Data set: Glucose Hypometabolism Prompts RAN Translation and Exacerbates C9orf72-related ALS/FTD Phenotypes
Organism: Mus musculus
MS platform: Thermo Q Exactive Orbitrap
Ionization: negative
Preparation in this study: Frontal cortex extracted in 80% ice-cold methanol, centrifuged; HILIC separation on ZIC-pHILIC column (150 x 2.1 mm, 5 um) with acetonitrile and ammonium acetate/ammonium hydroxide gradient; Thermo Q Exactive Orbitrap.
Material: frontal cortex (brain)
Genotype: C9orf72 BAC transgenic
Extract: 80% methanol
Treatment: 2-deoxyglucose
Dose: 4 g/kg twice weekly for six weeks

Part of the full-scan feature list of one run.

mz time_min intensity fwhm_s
443.164 7.78 1.6e5 18
395.117 7.78 1.5e5 17
421.100 7.78 9.2e4 23
815.381 7.78 8.1e4 13
267.082 7.78 6.2e4 13
240.063 7.78 5.5e4 16
373.195 7.78 4.5e4 13
157.006 7.78 3.4e4 37
413.127 7.78 3.3e4 12
469.187 7.78 3.2e4 12
333.116 7.78 2.7e4 16
292.101 7.78 2.6e4 8
204.087 7.80 3.5e5 14
611.284 7.80 2.5e5 13
335.155 7.80 2.0e5 13
100.052 7.80 2.0e5 13
877.381 7.80 1.2e5 13
445.161 7.80 5.0e4 10
317.083 7.80 3.2e4 8
332.132 7.80 3.1e4 12
122.025 7.82 1.9e5 25
673.284 7.82 1.1e5 13
132.054 7.82 7.8e4 12
350.179 7.82 7.8e4 8
220.105 7.82 5.8e4 10
693.287 7.82 5.5e4 6
327.056 7.82 5.4e4 10
551.252 7.82 4.3e4 11
192.002 7.82 4.0e4 10
262.528 7.82 3.5e4 10
550.213 7.82 3.2e4 14
263.699 7.82 2.9e4 8
296.096 7.82 2.9e4 6
213.026 7.82 2.7e4 11
263.122 7.84 2.1e5 11
135.027 7.84 1.9e5 14
211.009 7.84 1.6e5 20
367.014 7.84 8.5e4 12
213.004 7.84 8.2e4 7
508.712 7.84 5.2e4 6
